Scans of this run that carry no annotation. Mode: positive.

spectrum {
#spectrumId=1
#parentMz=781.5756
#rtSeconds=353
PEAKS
mz 337.2519 intens 208
mz 338.2555 intens 51
mz 355.2625 intens 868
mz 356.2660 intens 216
mz 373.2736 intens 999
mz 374.2767 intens 274
mz 375.2811 intens 52
mz 391.2835 intens 426
mz 392.2873 intens 118
}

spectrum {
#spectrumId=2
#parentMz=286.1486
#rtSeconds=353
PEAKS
mz 103.0538 intens 61
mz 112.0720 intens 40
mz 115.0536 intens 846
mz 116.0572 intens 47
mz 117.0712 intens 54
mz 135.0429 intens 314
mz 143.0483 intens 617
mz 151.0981 intens 46
mz 159.0443 intens 85
mz 171.0444 intens 323
mz 173.0582 intens 123
mz 201.0537 intens 999
mz 202.0584 intens 65
}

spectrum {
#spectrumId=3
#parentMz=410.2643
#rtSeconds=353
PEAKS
mz 99.0433 intens 50
mz 133.0994 intens 90
mz 159.1132 intens 109
mz 175.1496 intens 44
mz 199.1501 intens 48
mz 201.1595 intens 50
mz 207.1393 intens 63
mz 221.1565 intens 50
mz 227.1466 intens 79
mz 229.1590 intens 54
mz 241.1934 intens 105
mz 313.2122 intens 47
mz 319.2405 intens 77
mz 320.2452 intens 49
mz 337.2520 intens 488
mz 338.2544 intens 181
mz 355.2628 intens 999
mz 356.2677 intens 294
mz 357.2752 intens 89
mz 373.2707 intens 490
mz 374.2782 intens 99
mz 408.2063 intens 62
}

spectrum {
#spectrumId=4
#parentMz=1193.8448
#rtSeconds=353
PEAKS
mz 413.2653 intens 999
mz 414.2698 intens 214
mz 415.2733 intens 66
mz 803.5424 intens 376
mz 804.5455 intens 165
mz 805.5415 intens 64
}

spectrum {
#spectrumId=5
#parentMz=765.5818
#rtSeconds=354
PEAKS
mz 299.1375 intens 67
mz 319.2398 intens 47
mz 337.2499 intens 176
mz 338.2583 intens 56
mz 339.2663 intens 67
mz 355.2628 intens 685
mz 356.2651 intens 207
mz 357.2780 intens 999
mz 358.2816 intens 305
mz 373.2727 intens 837
mz 374.2747 intens 224
mz 391.2833 intens 331
mz 392.2866 intens 109
}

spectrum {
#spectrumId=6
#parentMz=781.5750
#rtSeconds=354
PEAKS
mz 337.2533 intens 231
mz 338.2558 intens 62
mz 355.2634 intens 898
mz 356.2663 intens 227
mz 357.2787 intens 78
mz 373.2726 intens 999
mz 374.2785 intens 253
mz 375.2821 intens 59
mz 391.2824 intens 401
mz 392.2847 intens 86
}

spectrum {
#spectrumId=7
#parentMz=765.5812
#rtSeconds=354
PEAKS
mz 337.2484 intens 60
mz 338.2567 intens 83
mz 355.2622 intens 640
mz 356.2664 intens 148
mz 357.2788 intens 999
mz 358.2805 intens 235
mz 373.2725 intens 607
mz 374.2757 intens 183
mz 375.2847 intens 50
mz 391.2858 intens 185
mz 392.2958 intens 76
}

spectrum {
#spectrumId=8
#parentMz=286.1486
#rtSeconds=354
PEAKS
mz 103.0553 intens 75
mz 115.0542 intens 554
mz 135.0442 intens 388
mz 143.0493 intens 400
mz 151.1003 intens 115
mz 159.0442 intens 139
mz 171.0434 intens 361
mz 173.0591 intens 101
mz 201.0544 intens 999
mz 202.0549 intens 98
mz 203.0626 intens 51
mz 203.0924 intens 45
}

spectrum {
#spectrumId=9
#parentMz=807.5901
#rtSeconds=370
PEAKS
mz 357.2793 intens 123
mz 358.2823 intens 44
mz 415.2819 intens 999
mz 416.2853 intens 314
mz 417.2874 intens 52
mz 433.2916 intens 113
}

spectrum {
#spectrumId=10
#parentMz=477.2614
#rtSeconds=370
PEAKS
mz 395.2263 intens 268
mz 396.2307 intens 79
mz 413.2354 intens 406
mz 414.2406 intens 127
mz 431.2471 intens 952
mz 432.2490 intens 313
mz 433.2605 intens 43
mz 449.2568 intens 999
mz 450.2585 intens 264
mz 467.2701 intens 70
}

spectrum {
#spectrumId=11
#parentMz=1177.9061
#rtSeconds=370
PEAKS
mz 357.2789 intens 999
mz 358.2820 intens 257
mz 375.2893 intens 375
mz 376.2929 intens 95
mz 393.3004 intens 88
mz 749.5712 intens 48
mz 785.5929 intens 258
mz 786.5974 intens 132
}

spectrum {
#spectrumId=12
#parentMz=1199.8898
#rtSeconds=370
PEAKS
mz 415.2820 intens 999
mz 416.2855 intens 262
mz 417.2876 intens 43
mz 433.2923 intens 103
mz 611.4274 intens 102
mz 611.9295 intens 69
mz 807.5748 intens 320
mz 808.5787 intens 199
mz 809.5805 intens 54
}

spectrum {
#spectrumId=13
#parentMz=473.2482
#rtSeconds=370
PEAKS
mz 123.0407 intens 124
mz 197.0771 intens 43
mz 395.2238 intens 202
mz 413.2358 intens 369
mz 414.2382 intens 94
mz 415.2767 intens 74
mz 416.2881 intens 51
mz 431.2466 intens 832
mz 432.2501 intens 116
mz 433.2708 intens 46
mz 449.2563 intens 999
mz 450.2600 intens 131
mz 467.2670 intens 77
}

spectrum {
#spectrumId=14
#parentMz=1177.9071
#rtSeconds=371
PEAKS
mz 357.2791 intens 999
mz 358.2824 intens 256
mz 375.2896 intens 395
mz 376.2932 intens 97
mz 393.3000 intens 89
mz 749.5717 intens 51
mz 785.5936 intens 275
mz 786.5969 intens 153
}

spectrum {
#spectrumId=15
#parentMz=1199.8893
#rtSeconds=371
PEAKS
mz 415.2822 intens 430
mz 416.2850 intens 113
mz 433.2936 intens 46
mz 611.4276 intens 141
mz 611.9299 intens 121
mz 612.4314 intens 51
mz 807.5761 intens 999
mz 808.0754 intens 57
mz 808.5784 intens 539
mz 809.5817 intens 152
}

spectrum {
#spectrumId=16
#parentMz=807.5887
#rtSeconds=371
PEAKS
mz 357.2786 intens 182
mz 358.2825 intens 56
mz 415.2817 intens 999
mz 416.2849 intens 276
mz 433.2919 intens 113
}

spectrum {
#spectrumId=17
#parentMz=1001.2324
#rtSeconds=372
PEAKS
mz 357.2794 intens 541
mz 358.2814 intens 182
mz 415.2827 intens 527
mz 416.2847 intens 124
mz 590.4126 intens 106
mz 599.4122 intens 62
mz 611.4290 intens 999
mz 611.9297 intens 773
mz 612.4322 intens 272
mz 612.9300 intens 64
mz 777.5497 intens 69
mz 778.0546 intens 57
mz 786.5560 intens 93
mz 787.5248 intens 84
mz 795.5726 intens 120
mz 796.0618 intens 154
mz 804.5667 intens 181
mz 805.0635 intens 174
mz 805.5504 intens 132
mz 806.5330 intens 101
mz 807.5723 intens 211
mz 808.5748 intens 97
}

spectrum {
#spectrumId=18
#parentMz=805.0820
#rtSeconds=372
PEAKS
mz 357.2790 intens 196
mz 358.2841 intens 60
mz 415.2821 intens 999
mz 416.2855 intens 210
mz 433.2924 intens 124
}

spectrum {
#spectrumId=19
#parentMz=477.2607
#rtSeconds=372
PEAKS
mz 395.2263 intens 234
mz 396.2338 intens 86
mz 413.2361 intens 324
mz 414.2372 intens 56
mz 431.2463 intens 874
mz 432.2491 intens 207
mz 433.2532 intens 54
mz 449.2568 intens 999
mz 450.2618 intens 275
mz 451.2657 intens 65
mz 467.2679 intens 107
}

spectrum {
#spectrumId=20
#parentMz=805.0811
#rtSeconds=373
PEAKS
mz 357.2792 intens 153
mz 415.2823 intens 999
mz 416.2845 intens 201
mz 433.2924 intens 112
}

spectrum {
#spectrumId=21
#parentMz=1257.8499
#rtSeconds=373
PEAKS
mz 415.2832 intens 84
mz 416.2896 intens 41
mz 473.2408 intens 999
mz 474.2452 intens 205
mz 475.2372 intens 329
mz 476.2465 intens 61
mz 807.5783 intens 89
mz 808.5797 intens 100
mz 865.5335 intens 562
mz 866.5408 intens 307
mz 867.5346 intens 317
mz 868.5308 intens 90
}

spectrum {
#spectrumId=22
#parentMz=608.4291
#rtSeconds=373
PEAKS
mz 339.2693 intens 42
mz 357.2785 intens 999
mz 358.2829 intens 396
mz 415.2792 intens 258
mz 431.2455 intens 113
mz 433.2959 intens 53
mz 449.2574 intens 273
mz 450.2612 intens 107
}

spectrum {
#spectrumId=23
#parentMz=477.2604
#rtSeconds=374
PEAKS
mz 395.2259 intens 182
mz 396.2260 intens 91
mz 413.2407 intens 512
mz 414.2401 intens 171
mz 431.2460 intens 974
mz 432.2554 intens 273
mz 433.2573 intens 61
mz 449.2580 intens 999
mz 450.2598 intens 342
mz 451.2615 intens 57
mz 467.2678 intens 68
}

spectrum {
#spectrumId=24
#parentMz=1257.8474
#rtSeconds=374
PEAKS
mz 415.2775 intens 140
mz 473.2396 intens 999
mz 474.2466 intens 368
mz 475.2349 intens 295
mz 807.5794 intens 46
mz 808.5658 intens 101
mz 865.5336 intens 598
mz 866.5425 intens 420
mz 867.5272 intens 260
mz 868.5264 intens 73
}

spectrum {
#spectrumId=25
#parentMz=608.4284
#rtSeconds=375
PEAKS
mz 80.9454 intens 47
mz 123.0411 intens 57
mz 263.1610 intens 48
mz 275.2006 intens 79
mz 351.1419 intens 48
mz 355.2590 intens 56
mz 357.2778 intens 999
mz 358.2815 intens 166
mz 415.2838 intens 170
mz 416.2895 intens 46
mz 431.2464 intens 82
mz 432.2476 intens 52
mz 449.2581 intens 370
mz 564.2040 intens 43
mz 606.2869 intens 47
}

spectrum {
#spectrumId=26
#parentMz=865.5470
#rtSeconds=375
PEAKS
mz 80.9475 intens 125
mz 211.1012 intens 50
mz 415.2830 intens 228
mz 416.2850 intens 85
mz 449.2562 intens 71
mz 473.2435 intens 999
mz 474.2472 intens 145
mz 475.2338 intens 289
mz 476.2494 intens 77
}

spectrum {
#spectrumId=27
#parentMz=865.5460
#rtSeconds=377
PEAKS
mz 80.9480 intens 189
mz 135.0844 intens 55
mz 306.2738 intens 67
mz 358.2792 intens 65
mz 415.2838 intens 267
mz 416.2879 intens 70
mz 433.2964 intens 59
mz 473.2406 intens 999
mz 473.3194 intens 71
mz 474.2459 intens 315
mz 475.2346 intens 397
mz 476.2431 intens 159
mz 487.2175 intens 56
mz 498.2227 intens 62
mz 841.5551 intens 70
}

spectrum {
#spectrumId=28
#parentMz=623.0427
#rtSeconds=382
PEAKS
mz 289.9445 intens 63
mz 329.9594 intens 53
mz 331.9536 intens 96
mz 333.9502 intens 61
mz 351.9597 intens 100
mz 393.9709 intens 138
mz 413.9763 intens 119
mz 415.9745 intens 122
mz 455.9875 intens 141
mz 475.9921 intens 229
mz 477.9887 intens 324
mz 540.0059 intens 999
mz 541.0088 intens 88
mz 558.0187 intens 273
}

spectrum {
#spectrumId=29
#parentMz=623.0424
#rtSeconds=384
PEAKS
mz 269.9370 intens 44
mz 289.9439 intens 60
mz 331.9536 intens 87
mz 351.9602 intens 64
mz 393.9714 intens 199
mz 413.9738 intens 116
mz 415.9726 intens 156
mz 455.9878 intens 152
mz 475.9932 intens 199
mz 477.9895 intens 378
mz 496.0021 intens 51
mz 540.0063 intens 999
mz 541.0084 intens 122
mz 558.0165 intens 388
}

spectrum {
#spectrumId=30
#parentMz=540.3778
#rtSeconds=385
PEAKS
mz 120.0800 intens 569
mz 121.0825 intens 74
mz 149.1303 intens 49
mz 161.1284 intens 50
mz 163.1471 intens 52
mz 166.0865 intens 999
mz 167.0889 intens 124
mz 175.1463 intens 55
mz 177.1260 intens 67
mz 201.1636 intens 163
mz 213.1636 intens 56
mz 215.1801 intens 114
mz 225.1669 intens 53
mz 248.1307 intens 131
mz 254.2049 intens 49
mz 257.1847 intens 52
mz 321.2574 intens 167
mz 339.2694 intens 173
mz 340.2729 intens 93
mz 504.3473 intens 193
mz 505.3540 intens 64
}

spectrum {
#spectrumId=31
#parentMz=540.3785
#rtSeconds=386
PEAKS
mz 109.1016 intens 89
mz 120.0794 intens 457
mz 135.1184 intens 70
mz 137.0564 intens 122
mz 163.1535 intens 67
mz 166.0850 intens 999
mz 167.0883 intens 190
mz 175.1505 intens 107
mz 177.1314 intens 74
mz 178.1319 intens 107
mz 189.1644 intens 64
mz 201.1649 intens 176
mz 215.1820 intens 61
mz 237.1105 intens 66
mz 248.1274 intens 113
mz 297.2599 intens 60
mz 321.2625 intens 100
mz 322.2602 intens 70
mz 339.2682 intens 189
mz 340.2676 intens 75
mz 504.3427 intens 300
mz 506.3558 intens 66
}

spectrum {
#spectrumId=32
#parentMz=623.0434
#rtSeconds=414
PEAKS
mz 125.9899 intens 42
mz 287.9481 intens 44
mz 331.9544 intens 77
mz 353.9532 intens 67
mz 393.9698 intens 181
mz 413.9757 intens 77
mz 415.9706 intens 172
mz 455.9875 intens 223
mz 475.9916 intens 214
mz 477.9884 intens 326
mz 478.9870 intens 58
mz 540.0070 intens 999
mz 541.0094 intens 113
mz 558.0203 intens 290
mz 602.0217 intens 47
}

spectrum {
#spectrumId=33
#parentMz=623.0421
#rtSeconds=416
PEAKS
mz 125.9896 intens 45
mz 274.9301 intens 41
mz 289.9477 intens 54
mz 331.9521 intens 123
mz 351.9621 intens 63
mz 353.9556 intens 54
mz 393.9725 intens 180
mz 395.9662 intens 60
mz 413.9796 intens 107
mz 415.9732 intens 79
mz 455.9851 intens 180
mz 457.9821 intens 57
mz 475.9940 intens 215
mz 477.9868 intens 367
mz 478.9925 intens 59
mz 540.0057 intens 999
mz 541.0076 intens 127
mz 558.0194 intens 308
mz 602.0242 intens 41
}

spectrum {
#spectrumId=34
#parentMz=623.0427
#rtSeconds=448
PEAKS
mz 331.9563 intens 52
mz 351.9635 intens 81
mz 373.9683 intens 58
mz 393.9707 intens 117
mz 413.9763 intens 83
mz 415.9709 intens 102
mz 455.9863 intens 131
mz 475.9939 intens 230
mz 477.9897 intens 338
mz 540.0058 intens 999
mz 541.0133 intens 108
mz 558.0180 intens 234
}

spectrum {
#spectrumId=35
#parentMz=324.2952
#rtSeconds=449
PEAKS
mz 62.0608 intens 164
mz 67.0546 intens 503
mz 69.0699 intens 169
mz 79.0539 intens 288
mz 81.0696 intens 999
mz 82.0740 intens 56
mz 83.0853 intens 95
mz 91.0539 intens 248
mz 93.0693 intens 225
mz 95.0853 intens 846
mz 96.0889 intens 76
mz 97.1021 intens 70
mz 98.0601 intens 76
mz 105.0697 intens 228
mz 107.0858 intens 174
mz 109.1005 intens 227
mz 119.0848 intens 104
mz 121.0998 intens 115
mz 133.0997 intens 126
mz 147.1184 intens 64
mz 306.2789 intens 191
mz 307.2798 intens 65
}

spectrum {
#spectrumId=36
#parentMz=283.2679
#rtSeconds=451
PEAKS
mz 67.0539 intens 395
mz 69.0699 intens 999
mz 77.0390 intens 148
mz 79.0541 intens 739
mz 81.0701 intens 845
mz 83.0494 intens 167
mz 83.0857 intens 979
mz 91.0537 intens 291
mz 93.0695 intens 978
mz 95.0854 intens 969
mz 97.0648 intens 651
mz 97.1015 intens 609
mz 105.0696 intens 154
mz 107.0851 intens 844
mz 109.1016 intens 494
mz 111.0799 intens 318
mz 111.1154 intens 154
mz 121.1006 intens 883
mz 123.1160 intens 147
mz 135.1167 intens 452
mz 139.1093 intens 166
mz 149.1318 intens 314
}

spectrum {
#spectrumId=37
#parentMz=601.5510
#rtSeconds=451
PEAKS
mz 97.1012 intens 86
mz 125.0957 intens 91
mz 135.1166 intens 158
mz 139.1111 intens 117
mz 143.1057 intens 93
mz 149.1321 intens 198
mz 153.1273 intens 198
mz 163.1469 intens 157
mz 167.1431 intens 112
mz 177.1631 intens 147
mz 181.1585 intens 108
mz 185.1529 intens 92
mz 191.1800 intens 101
mz 195.1738 intens 106
mz 199.1693 intens 88
mz 213.1853 intens 87
mz 247.2415 intens 607
mz 248.2442 intens 118
mz 265.2525 intens 999
mz 266.2569 intens 215
mz 283.2630 intens 894
mz 284.2662 intens 194
}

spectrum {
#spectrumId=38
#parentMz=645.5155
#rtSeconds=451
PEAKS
mz 345.2369 intens 999
mz 346.2711 intens 585
mz 347.2749 intens 135
}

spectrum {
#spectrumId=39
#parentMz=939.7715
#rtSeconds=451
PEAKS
mz 345.2381 intens 426
mz 357.2302 intens 63
mz 639.4865 intens 999
mz 640.4916 intens 371
mz 641.4963 intens 82
}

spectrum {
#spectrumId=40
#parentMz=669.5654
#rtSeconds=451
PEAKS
mz 345.1581 intens 59
mz 345.2385 intens 999
mz 346.2392 intens 165
mz 346.2712 intens 693
mz 347.2725 intens 154
mz 667.4825 intens 55
}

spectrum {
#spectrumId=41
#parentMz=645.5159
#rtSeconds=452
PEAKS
mz 345.2369 intens 999
mz 346.2404 intens 197
mz 346.2707 intens 288
mz 347.2792 intens 60
}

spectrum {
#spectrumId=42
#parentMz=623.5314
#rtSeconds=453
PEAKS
mz 323.2555 intens 135
mz 540.0056 intens 114
mz 622.0289 intens 999
}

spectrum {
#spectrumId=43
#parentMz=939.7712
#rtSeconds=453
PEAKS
mz 123.0422 intens 42
mz 345.2392 intens 400
mz 357.2300 intens 55
mz 639.4869 intens 999
mz 640.4918 intens 348
mz 641.4941 intens 162
}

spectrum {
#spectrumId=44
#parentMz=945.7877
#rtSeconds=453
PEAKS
mz 323.2595 intens 106
mz 345.2379 intens 999
mz 346.2407 intens 177
mz 641.4968 intens 80
}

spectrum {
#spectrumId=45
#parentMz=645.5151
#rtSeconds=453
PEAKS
mz 345.2377 intens 999
mz 346.2404 intens 189
mz 346.2685 intens 269
mz 347.2835 intens 43
}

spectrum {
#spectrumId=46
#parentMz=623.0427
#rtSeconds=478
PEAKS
mz 269.9411 intens 42
mz 289.9420 intens 48
mz 331.9537 intens 101
mz 351.9549 intens 52
mz 373.9635 intens 42
mz 391.9765 intens 46
mz 393.9682 intens 198
mz 413.9741 intens 87
mz 415.9753 intens 79
mz 455.9851 intens 137
mz 457.9727 intens 46
mz 475.9974 intens 161
mz 477.9903 intens 364
mz 478.9860 intens 54
mz 540.0058 intens 999
mz 541.0086 intens 111
mz 558.0157 intens 333
}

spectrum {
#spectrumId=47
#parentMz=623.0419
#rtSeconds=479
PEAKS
mz 289.9429 intens 58
mz 331.9523 intens 84
mz 351.9591 intens 69
mz 353.9563 intens 42
mz 393.9721 intens 158
mz 394.9714 intens 46
mz 413.9780 intens 106
mz 415.9705 intens 100
mz 455.9866 intens 171
mz 457.9919 intens 59
mz 475.9952 intens 138
mz 477.9883 intens 277
mz 478.9878 intens 55
mz 540.0062 intens 999
mz 541.0103 intens 71
mz 558.0172 intens 288
}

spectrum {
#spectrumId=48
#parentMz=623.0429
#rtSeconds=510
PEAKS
mz 289.9406 intens 120
mz 331.9583 intens 74
mz 351.9569 intens 67
mz 393.9719 intens 226
mz 413.9791 intens 114
mz 415.9700 intens 106
mz 455.9850 intens 191
mz 475.9927 intens 179
mz 477.9914 intens 320
mz 478.9755 intens 50
mz 540.0077 intens 999
mz 541.0042 intens 132
mz 558.0181 intens 345
}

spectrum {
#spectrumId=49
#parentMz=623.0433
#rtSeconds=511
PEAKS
mz 289.9444 intens 59
mz 331.9532 intens 128
mz 351.9618 intens 60
mz 353.9595 intens 57
mz 393.9689 intens 99
mz 413.9813 intens 106
mz 415.9699 intens 106
mz 455.9851 intens 142
mz 457.9792 intens 85
mz 475.9894 intens 159
mz 477.9908 intens 374
mz 540.0051 intens 999
mz 541.0109 intens 93
mz 558.0169 intens 336
}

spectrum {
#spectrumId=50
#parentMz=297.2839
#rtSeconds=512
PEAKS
mz 67.0539 intens 226
mz 69.0702 intens 504
mz 77.0389 intens 201
mz 79.0542 intens 633
mz 81.0699 intens 886
mz 83.0855 intens 711
mz 91.0536 intens 315
mz 93.0690 intens 984
mz 95.0851 intens 899
mz 96.0891 intens 146
mz 97.0651 intens 583
mz 97.1013 intens 233
mz 107.0851 intens 999
mz 109.0614 intens 110
mz 109.1003 intens 144
mz 111.0793 intens 147
mz 111.1174 intens 219
mz 121.1015 intens 725
mz 123.1162 intens 113
mz 125.0999 intens 115
mz 135.1170 intens 335
mz 149.1324 intens 371
}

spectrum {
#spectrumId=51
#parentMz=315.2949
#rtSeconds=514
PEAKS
mz 67.0548 intens 148
mz 69.0689 intens 403
mz 79.0545 intens 420
mz 81.0696 intens 525
mz 83.0855 intens 601
mz 91.0542 intens 203
mz 93.0695 intens 836
mz 95.0859 intens 965
mz 97.0646 intens 376
mz 97.1007 intens 450
mz 107.0849 intens 536
mz 108.0885 intens 146
mz 109.0999 intens 388
mz 111.0795 intens 335
mz 111.1186 intens 184
mz 121.1003 intens 787
mz 125.0981 intens 144
mz 135.1159 intens 999
mz 149.1318 intens 546
mz 163.1494 intens 265
mz 177.1619 intens 235
mz 265.2507 intens 187
}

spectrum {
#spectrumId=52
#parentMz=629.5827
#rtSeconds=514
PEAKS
mz 95.0844 intens 66
mz 97.1015 intens 45
mz 109.1001 intens 49
mz 111.1162 intens 57
mz 121.1009 intens 81
mz 135.1170 intens 115
mz 139.1119 intens 48
mz 149.1325 intens 85
mz 163.1470 intens 78
mz 181.1579 intens 40
mz 191.1783 intens 61
mz 247.2416 intens 561
mz 248.2455 intens 113
mz 265.2519 intens 688
mz 266.2548 intens 110
mz 297.2791 intens 999
mz 298.2819 intens 231
}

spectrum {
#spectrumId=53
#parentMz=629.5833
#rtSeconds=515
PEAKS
mz 95.0867 intens 53
mz 97.1014 intens 48
mz 107.0828 intens 48
mz 111.0796 intens 51
mz 115.0742 intens 47
mz 121.1009 intens 67
mz 125.0949 intens 44
mz 135.1167 intens 145
mz 149.1303 intens 59
mz 151.1460 intens 62
mz 163.1451 intens 75
mz 165.1650 intens 45
mz 191.1790 intens 52
mz 199.1680 intens 57
mz 223.2405 intens 43
mz 241.2161 intens 54
mz 247.2416 intens 465
mz 248.2471 intens 111
mz 265.2541 intens 459
mz 266.2566 intens 93
mz 297.2785 intens 999
mz 298.2827 intens 204
}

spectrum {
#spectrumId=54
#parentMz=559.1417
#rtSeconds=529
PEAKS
mz 80.0251 intens 691
mz 90.9760 intens 952
mz 123.0429 intens 654
mz 123.0782 intens 616
mz 135.0797 intens 719
mz 137.0558 intens 878
mz 158.9651 intens 999
mz 227.0395 intens 598
mz 253.1059 intens 710
mz 376.2534 intens 570
mz 473.3882 intens 542
}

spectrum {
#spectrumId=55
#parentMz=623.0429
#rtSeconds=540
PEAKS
mz 289.9378 intens 79
mz 291.9333 intens 46
mz 331.9530 intens 125
mz 333.9485 intens 41
mz 351.9755 intens 44
mz 393.9674 intens 153
mz 413.9803 intens 53
mz 415.9783 intens 116
mz 455.9867 intens 184
mz 457.9806 intens 79
mz 475.9945 intens 168
mz 477.0052 intens 41
mz 477.9908 intens 333
mz 540.0054 intens 999
mz 541.0081 intens 107
mz 558.0171 intens 277
mz 559.0183 intens 50
}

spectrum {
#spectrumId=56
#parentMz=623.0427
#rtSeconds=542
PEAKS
mz 123.0411 intens 44
mz 125.9892 intens 57
mz 290.9245 intens 42
mz 331.9530 intens 67
mz 333.9538 intens 58
mz 351.9621 intens 48
mz 353.9556 intens 43
mz 373.9647 intens 55
mz 393.9721 intens 254
mz 395.9672 intens 58
mz 413.9756 intens 166
mz 415.9737 intens 154
mz 455.9875 intens 199
mz 457.9855 intens 47
mz 475.9960 intens 230
mz 477.9881 intens 322
mz 478.9946 intens 45
mz 540.0057 intens 999
mz 541.0068 intens 124
mz 558.0197 intens 327
mz 559.0116 intens 41
}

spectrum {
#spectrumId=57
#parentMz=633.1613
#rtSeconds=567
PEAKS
mz 83.0602 intens 28
mz 123.0439 intens 117
mz 158.9640 intens 67
mz 184.8845 intens 24
mz 197.0830 intens 25
mz 226.8726 intens 26
mz 226.9527 intens 26
mz 237.0748 intens 25
mz 249.1076 intens 26
mz 261.2896 intens 24
mz 277.1463 intens 29
mz 277.2035 intens 35
mz 309.1340 intens 28
mz 311.1553 intens 34
mz 321.1736 intens 31
mz 355.0738 intens 34
mz 403.3217 intens 26
mz 629.4886 intens 33
mz 633.1522 intens 999
}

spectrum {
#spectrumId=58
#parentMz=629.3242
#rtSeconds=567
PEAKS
mz 83.0606 intens 365
mz 123.0396 intens 338
mz 137.0565 intens 735
mz 153.0920 intens 418
mz 195.0956 intens 365
mz 223.0610 intens 391
mz 237.1103 intens 497
mz 285.0111 intens 433
mz 295.1513 intens 433
mz 300.8129 intens 307
mz 323.1437 intens 370
mz 355.0694 intens 999
mz 356.0762 intens 349
mz 358.0686 intens 301
mz 627.5048 intens 360
}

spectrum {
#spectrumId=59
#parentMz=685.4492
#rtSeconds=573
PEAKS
mz 123.0422 intens 683
mz 137.0556 intens 574
mz 181.0815 intens 445
mz 193.0503 intens 368
mz 193.0830 intens 368
mz 195.1030 intens 368
mz 216.9196 intens 806
mz 218.9188 intens 419
mz 253.1082 intens 645
mz 253.1394 intens 464
mz 269.1398 intens 999
mz 283.1162 intens 516
mz 295.1516 intens 535
mz 323.1468 intens 967
mz 327.1478 intens 387
mz 349.1707 intens 419
mz 353.1626 intens 393
mz 391.2101 intens 496
mz 423.1890 intens 393
mz 627.5383 intens 432
mz 682.3406 intens 471
mz 683.3436 intens 464
}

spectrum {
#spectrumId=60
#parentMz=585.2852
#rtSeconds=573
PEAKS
mz 121.0624 intens 70
mz 123.0430 intens 54
mz 137.0584 intens 50
mz 179.0652 intens 105
mz 179.1021 intens 76
mz 184.8853 intens 50
mz 195.0956 intens 50
mz 239.0844 intens 77
mz 239.1233 intens 52
mz 255.1222 intens 54
mz 279.1913 intens 52
mz 283.1192 intens 45
mz 287.1254 intens 50
mz 295.1492 intens 77
mz 299.1382 intens 999
mz 300.1442 intens 220
mz 301.1512 intens 119
mz 307.1163 intens 53
mz 353.2016 intens 52
mz 379.1737 intens 59
mz 583.4167 intens 47
mz 583.4851 intens 47
}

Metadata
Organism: Homo sapiens
Acquired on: maXis
Clinical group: Crohn's disease
Material: feces
Title: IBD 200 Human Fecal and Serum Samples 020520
